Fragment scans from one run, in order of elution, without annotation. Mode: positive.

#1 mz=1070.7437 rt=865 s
'187.1430','7' '201.1225','7' '215.1383','7' '282.1804','6' '296.1965','11' '382.3661','9' '383.2281','7' '410.3641','6' '479.3819','21' '497.3982','6' '544.3092','7' '564.4697','15' '592.4627','11' '615.3823','6' '625.3673','13' '643.3805','23' '661.3923','7' '1070.7384','100'

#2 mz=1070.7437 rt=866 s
'592.4483','6' '625.5353','5' '643.4551','35' '647.4662','6' '661.3961','100' '675.3632','4' '905.7658','5' '1052.8354','32'

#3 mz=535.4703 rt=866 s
'219.1743','4' '237.1364','9' '285.1656','5' '299.2056','35' '341.1769','10' '343.1369','9' '399.3213','12' '409.3659','4' '411.2048','12' '465.2655','5' '467.2893','100' '479.2654','5' '499.3810','4' '517.3824','42'

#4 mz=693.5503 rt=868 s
'227.1828','3' '245.0975','16' '358.2422','12' '449.3338','10' '562.4708','18' '580.4116','100' '581.0332','4' '675.5764','10'

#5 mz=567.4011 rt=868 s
'261.2152','6' '295.1180','26' '301.0736','8' '307.1519','9' '345.2393','5' '363.1989','53' '373.2366','7' '427.2986','81' '441.3210','8' '443.2777','9' '481.3424','7' '497.4433','6' '498.4427','14' '499.3547','100' '511.3487','32' '531.4980','7' '548.5243','36' '549.4860','83'

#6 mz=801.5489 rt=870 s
'184.0729','100' '185.0765','12' '474.3791','4' '475.3799','6' '545.4218','4' '562.4309','7' '563.4337','21' '783.6583','11'

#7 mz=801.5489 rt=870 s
'184.0662','4' '219.0693','28' '562.5019','5' '563.4090','11' '733.5610','8' '741.5609','3' '743.6431','3' '765.6496','12' '769.5710','6' '783.5466','100' '784.4898','20'

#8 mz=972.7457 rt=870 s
'101.0593','1' '972.7474','100'

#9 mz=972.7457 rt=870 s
'914.5770','20' '936.8091','21' '953.9408','17' '954.8383','100' '955.8276','27'

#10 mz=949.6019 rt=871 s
'670.7121','18' '671.4088','100' '672.3369','9' '875.6514','17' '931.7368','5'

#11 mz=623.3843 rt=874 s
'511.2846','14' '567.3491','100' '605.5114','11'

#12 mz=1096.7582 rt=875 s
'592.4014','5' '625.3804','6' '643.3957','40' '657.4650','4' '661.3733','100' '675.5236','13' '750.7581','12' '882.8461','6' '931.4660','3' '1038.8907','5' '1060.7631','4' '1078.7817','54'

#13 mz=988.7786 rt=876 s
'698.6526','100' '699.6470','43' '970.7339','18' '971.8696','5'

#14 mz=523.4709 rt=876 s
'109.0985','6' '111.0453','6' '123.0491','16' '125.1056','8' '137.1231','13' '151.1146','9' '207.1901','16' '225.1896','14' '319.1667','7' '455.2729','18' '467.3155','10' '477.4268','5' '487.4240','11' '491.4365','8' '495.4154','6' '504.3992','5' '505.3802','100' '506.4521','11'

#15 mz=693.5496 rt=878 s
'227.1146','4' '245.1039','16' '358.2303','12' '449.3685','10' '562.4614','18' '580.4531','100' '594.4874','12' '657.5402','5' '665.6378','3' '674.5919','9' '675.5718','42' '676.5294','3'

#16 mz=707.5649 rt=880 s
'245.1750','12' '358.3085','8' '463.4461','9' '576.5219','14' '594.4937','100' '679.6582','4' '688.6357','4' '689.6061','19'

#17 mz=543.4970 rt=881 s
'507.5077','93' '525.4465','100' '526.3868','5' '543.4900','23'

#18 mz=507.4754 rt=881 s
'149.0874','7' '205.2108','6' '209.1172','6' '223.1593','7' '237.1906','6' '241.1653','7' '251.1888','8' '265.2621','7' '279.2601','6' '307.3686','7' '321.3904','6' '349.3229','8' '415.4123','17' '433.4551','82' '439.2759','11' '451.4313','7' '471.4511','12' '489.4064','100'

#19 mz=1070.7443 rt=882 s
'173.1281','22' '201.1224','19' '296.1958','16' '314.2076','18' '382.3663','28' '397.2413','14' '410.3613','18' '479.3820','55' '497.3918','12' '512.2865','12' '546.4606','16' '564.4724','56' '592.4652','18' '615.3915','18' '625.3674','37' '643.3788','57' '661.3908','14' '1070.7341','100'

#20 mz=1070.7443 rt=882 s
'592.4240','6' '625.4328','3' '643.4349','39' '661.4010','100' '905.7202','4' '1052.7166','31'

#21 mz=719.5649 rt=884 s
'227.2029','3' '245.1623','17' '358.2888','13' '475.4128','14' '588.5368','19' '606.4690','100' '683.6876','4' '700.7009','6' '701.6057','31'

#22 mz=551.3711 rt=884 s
'291.0912','4' '347.1740','23' '349.2131','3' '395.3608','3' '415.2530','5' '425.2638','49' '427.2627','8' '463.3755','4' '465.2990','5' '479.3312','4' '481.4094','5' '483.2779','100' '495.3005','65' '515.4203','5' '532.6245','20' '533.4472','69'

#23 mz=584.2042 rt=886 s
'237.0786','100' '238.0793','34' '239.0754','56' '311.0972','5' '313.0951','6'

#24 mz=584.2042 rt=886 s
'237.0454','17' '238.0291','7' '239.0393','11' '373.1080','4' '534.4083','17' '535.1774','100' '565.4838','6' '566.5104','5'

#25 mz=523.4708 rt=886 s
'123.0615','8' '124.9854','3' '137.0034','7' '151.0619','5' '207.1502','11' '225.1279','8' '319.2255','3' '399.2664','3' '455.3130','8' '463.4518','3' '467.3315','4' '477.4619','3' '487.4286','5' '491.4207','3' '504.5810','4' '505.4037','48' '506.4893','5' '523.4759','100'

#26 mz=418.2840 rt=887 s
'271.2143','2' '285.1441','3' '292.2623','2' '361.2957','2' '362.3003','2' '371.3126','1' '375.3954','4' '376.3261','4' '377.3037','2' '381.3224','3' '382.3946','3' '389.4286','2' '390.4390','5' '399.3599','24' '400.3365','24' '401.3143','16' '402.3708','8' '418.2881','100'

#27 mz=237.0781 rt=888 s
'137.0551','4' '139.0290','3' '147.0388','5' '163.2113','3' '167.1666','7' '177.1733','8' '179.1741','13' '181.0938','7' '195.0229','19' '201.0760','11' '205.1094','4' '207.0215','17' '219.1727','100'

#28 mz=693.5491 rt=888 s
'95.0849','4' '132.1015','10' '185.1644','23' '199.1800','14' '213.1593','9' '227.1750','9' '231.1697','31' '245.1856','6' '350.3044','8' '368.3156','7' '421.3782','21' '435.3935','100' '449.3725','19' '463.3879','99' '481.3994','5' '577.5295','10' '651.5677','6' '675.5742','5'

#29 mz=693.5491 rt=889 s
'231.0910','13' '344.2159','10' '463.3893','11' '562.4424','14' '576.5266','7' '580.4569','100' '594.4475','51' '657.5669','4' '665.6498','4' '674.6802','11' '675.5541','35'

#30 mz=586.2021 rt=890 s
'237.0785','67' '238.0791','41' '239.0754','100' '240.0759','24' '241.0717','17' '313.0950','8' '314.0920','3' '315.0914','3'

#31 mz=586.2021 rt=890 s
'236.9704','7' '238.0145','5' '239.0016','15' '239.9672','4' '241.0299','3' '536.3044','11' '537.1343','100' '567.4841','4' '568.4841','6'

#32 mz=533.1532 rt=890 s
'236.9888','100' '311.0289','25' '465.2783','4' '514.4482','9' '515.4173','15'

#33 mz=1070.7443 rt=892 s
'173.1280','11' '201.1230','19' '296.1971','20' '330.1777','12' '382.3687','12' '397.2438','12' '479.3822','28' '493.4001','21' '512.2861','12' '530.3036','12' '564.4718','26' '578.4824','16' '592.4669','18' '625.3694','21' '629.3672','15' '643.3821','28' '1011.6472','100' '1070.7323','86'

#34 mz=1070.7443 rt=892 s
'578.5276','3' '592.5012','5' '611.3998','4' '625.3315','4' '629.4235','24' '643.4214','45' '647.4088','52' '661.4441','100' '887.7750','4' '905.6368','6' '1011.7045','11' '1035.0507','4' '1052.1442','6' '1052.8456','46' '1053.8021','10'

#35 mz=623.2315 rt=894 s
'345.1900','7' '364.2004','3' '381.3493','4' '399.2907','5' '411.1868','3' '554.7589','4' '555.4323','9' '563.4717','4' '565.2856','21' '567.3657','13' '587.4047','8' '604.5616','36' '605.5214','100' '606.5381','4'

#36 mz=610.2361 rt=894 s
'353.2001','3' '533.1354','10' '554.4478','3' '564.4254','4' '565.5397','4' '567.5934','5' '573.6025','5' '574.5355','6' '578.5479','4' '591.5270','46' '592.5107','100' '593.3853','5'

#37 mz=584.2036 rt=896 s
'237.0786','100' '238.0792','32' '239.0753','54' '311.0973','5' '313.0943','7'

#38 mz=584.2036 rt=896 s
'237.0141','15' '237.9717','7' '239.0072','11' '373.0931','4' '534.1592','9' '535.1520','100'

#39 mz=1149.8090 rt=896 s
'609.3784','9' '610.6207','7' '627.5427','9' '628.5549','10' '661.3506','5' '870.5509','10' '871.5111','6' '947.8749','5' '1018.9506','11' '1023.8118','5' '1062.9081','8' '1079.8213','6' '1080.9679','14' '1081.7959','10' '1113.7145','9' '1117.8162','15' '1131.9078','100' '1132.9872','13'

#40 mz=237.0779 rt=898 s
'81.0906','3' '89.0975','6' '95.0920','18' '120.9854','12' '123.0746','3' '133.0928','3' '134.9959','3' '161.0115','9' '175.1770','8' '176.1524','10' '179.1941','3' '191.0588','7' '193.1964','5' '195.0884','30' '209.2632','12' '219.1298','100' '223.1409','8'

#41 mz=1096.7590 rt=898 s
'592.4537','4' '625.4233','4' '643.4330','42' '661.4120','100' '931.8653','3' '1078.7607','24' '1096.7747','18'

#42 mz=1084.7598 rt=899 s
'625.6159','4' '643.3290','36' '647.5405','6' '657.4067','23' '661.4083','100' '671.4792','9' '675.4442','67' '689.5277','18' '806.5995','5' '919.6731','7' '1016.7055','3' '1048.7321','9' '1056.8256','5' '1066.7583','84' '1067.7999','6'

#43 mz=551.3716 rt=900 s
'221.0956','3' '291.0263','5' '347.1010','21' '361.0989','3' '415.2525','6' '425.2697','37' '427.2369','11' '463.3499','5' '465.3599','5' '481.3455','5' '483.3333','69' '495.2623','34' '515.4527','6' '523.4163','4' '532.7035','18' '533.4185','100' '534.2664','5'

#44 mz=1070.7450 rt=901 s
'578.3964','4' '611.4781','4' '629.3817','46' '647.3831','100' '661.3639','5' '905.6989','6' '1052.7833','34'

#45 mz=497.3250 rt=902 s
'203.1338','6' '239.0532','5' '293.1061','10' '373.2261','3' '405.4199','3' '441.2690','100' '479.4023','27'

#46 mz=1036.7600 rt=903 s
'558.4166','6' '591.4226','3' '609.4005','32' '627.4014','100' '887.6834','4' '905.8088','5' '1018.7187','33'

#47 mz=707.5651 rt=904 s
'227.1090','4' '245.1371','20' '358.2441','16' '463.3915','14' '576.4841','21' '594.4527','100' '688.8179','4' '689.5903','18' '707.5729','6'

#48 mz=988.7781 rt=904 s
'111.0437','1' '115.0750','1' '143.0700','3' '988.7754','100'

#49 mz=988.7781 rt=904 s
'970.8720','100'

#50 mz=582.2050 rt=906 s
'236.9985','34' '311.0538','5' '371.0442','7' '532.5037','9' '533.1687','100' '563.4644','10' '564.4760','13'

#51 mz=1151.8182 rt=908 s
'279.2682','5' '481.8506','6' '581.6262','6' '739.1679','5' '866.0704','5' '887.6058','8' '913.7495','5' '1011.8324','5' '1067.9971','5' '1089.9580','8' '1093.8567','10' '1097.6477','6' '1108.1155','5' '1115.9043','6' '1120.9863','8' '1122.9878','5' '1133.8267','100' '1135.1062','10'

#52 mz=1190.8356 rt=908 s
'648.6542','12' '662.7203','25' '680.7169','28' '700.5977','7' '744.8420','7' '758.7104','9' '772.7158','6' '850.5658','6' '866.8970','5' '886.6791','6' '1048.7717','6' '1068.8671','8' '1131.4823','6' '1132.8152','19' '1136.9340','8' '1154.8860','13' '1172.8290','100' '1174.2357','8'

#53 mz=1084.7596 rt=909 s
'643.5005','20' '661.4491','100' '1066.8380','11'

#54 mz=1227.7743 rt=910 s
'536.4226','10' '692.5330','8' '713.5165','14' '826.5323','39' '839.6420','18' '861.7120','4' '865.0358','3' '952.6515','60' '1097.9689','3' '1099.6831','100' '1195.8594','5' '1209.8763','44' '1210.7399','3'

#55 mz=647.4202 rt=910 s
'535.3656','9' '591.3590','100' '629.4934','11'

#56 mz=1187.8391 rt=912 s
'568.2225','6' '731.3420','5' '740.5310','5' '963.8381','6' '1042.7371','7' '1096.3644','6' '1103.9573','8' '1111.9572','5' '1118.1505','7' '1119.8606','10' '1129.8818','7' '1134.0867','5' '1144.1188','13' '1151.8048','10' '1155.0800','6' '1155.7671','16' '1169.8098','100' '1170.7057','9'

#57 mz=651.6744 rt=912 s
'326.3349','100' '481.3636','3' '510.5298','9' '583.4148','7' '591.5714','5' '595.3593','4' '609.5858','15' '615.5663','9' '633.5409','70' '634.4924','7'

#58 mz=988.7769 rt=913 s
'143.0699','2' '988.7758','100'

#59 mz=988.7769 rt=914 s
'970.8835','100'

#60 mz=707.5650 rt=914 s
'227.1111','3' '245.0978','14' '358.2493','10' '463.3524','10' '576.4257','18' '594.4326','100' '595.1323','3' '639.2560','4' '671.5652','4' '679.6840','3' '688.7861','12' '689.5901','34' '707.5635','14'

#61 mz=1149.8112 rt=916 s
'401.1904','6' '627.2692','8' '822.2165','8' '997.8408','9' '1005.1202','9' '1057.9581','12' '1060.0914','6' '1079.7094','7' '1086.1888','7' '1097.5120','6' '1103.9858','12' '1106.4009','13' '1113.8975','19' '1117.8212','20' '1118.7838','8' '1120.0483','9' '1131.7428','100' '1132.4689','16'

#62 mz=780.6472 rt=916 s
'722.6110','4' '744.7362','7' '748.7833','3' '762.6636','100' '763.6151','6'

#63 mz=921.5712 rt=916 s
'625.3452','61' '643.3554','45' '902.9933','9' '903.6313','100' '904.4022','4'

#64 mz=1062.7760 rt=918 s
'173.1278','23' '201.1227','34' '296.1967','50' '314.2065','32' '397.2416','28' '408.3830','43' '427.2887','24' '436.3759','29' '478.2998','23' '496.3132','39' '505.3987','84' '523.4122','23' '572.4738','20' '590.4857','59' '591.3848','51' '609.3949','100' '618.4822','35' '627.4048','19'

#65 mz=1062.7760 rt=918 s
'558.5372','4' '591.4169','4' '609.4244','39' '627.4244','100' '645.5037','4' '913.6461','3' '931.7478','5' '1044.7635','36' '1045.6272','3'

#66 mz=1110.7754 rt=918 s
'625.4728','5' '627.4062','3' '628.5478','6' '629.5533','7' '643.4333','25' '661.4367','100' '675.6192','3' '1052.8027','12' '1074.8579','4' '1092.2550','4' '1092.8982','30'

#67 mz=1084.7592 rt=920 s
'625.4289','3' '643.4664','20' '657.3998','15' '661.3953','100' '675.3842','32' '1040.8219','3' '1066.7374','31'

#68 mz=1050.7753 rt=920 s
'132.1014','100' '190.0984','3' '286.7610','3' '318.6730','4' '459.7835','4' '493.4006','7' '494.0448','3' '522.0119','3' '578.4882','4' '607.2910','4' '608.7336','3' '609.3997','5' '850.5381','4' '978.7678','4' '1050.7753','13'

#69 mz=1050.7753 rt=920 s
'609.4197','17' '627.4512','100' '919.8035','4' '1014.9493','4' '1032.7968','35' '1033.7650','5'

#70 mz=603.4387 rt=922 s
'353.3164','3' '409.2861','7' '411.2863','7' '467.3659','10' '479.3138','9' '533.4635','4' '535.3505','100' '584.5161','4' '585.4513','23'

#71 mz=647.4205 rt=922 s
'379.3521','4' '423.2008','13' '479.2787','48' '480.2560','3' '535.3431','57' '536.3716','6' '579.3112','8' '591.3882','100' '592.4645','3' '605.6105','8' '611.5452','5' '628.8325','18' '629.5848','59'

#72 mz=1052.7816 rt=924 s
'609.4321','8' '610.4921','10' '611.4912','10' '627.5088','44' '628.4412','65' '629.4147','67' '774.3149','4' '916.7607','5' '921.6971','5' '984.6271','3' '1016.5420','8' '1020.8001','5' '1024.8639','5' '1028.2924','3' '1033.3628','3' '1034.7738','77' '1035.7313','14' '1052.7832','100'

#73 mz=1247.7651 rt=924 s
'556.2878','13' '692.4786','5' '733.5334','12' '839.4509','22' '846.4974','47' '952.5731','74' '1098.4598','4' '1099.7415','100' '1211.8234','5' '1215.9125','8' '1229.8026','28'

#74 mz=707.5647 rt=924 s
'132.1015','9' '155.1173','4' '199.1801','31' '200.1638','5' '227.1752','11' '245.1854','31' '350.3045','10' '368.3150','5' '435.3937','100' '449.4082','3' '463.3882','52' '563.5145','4'

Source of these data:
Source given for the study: soil microbial community
Acquired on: LTQ Orbitrap Velos Pro
Run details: method: LC-MS/MS positive mode, reversed-phase lipidomics; treatment: rewetting with water to 19% gravimetric water; material: arid grassland soil; time: 30 min after wet-up
Dataset: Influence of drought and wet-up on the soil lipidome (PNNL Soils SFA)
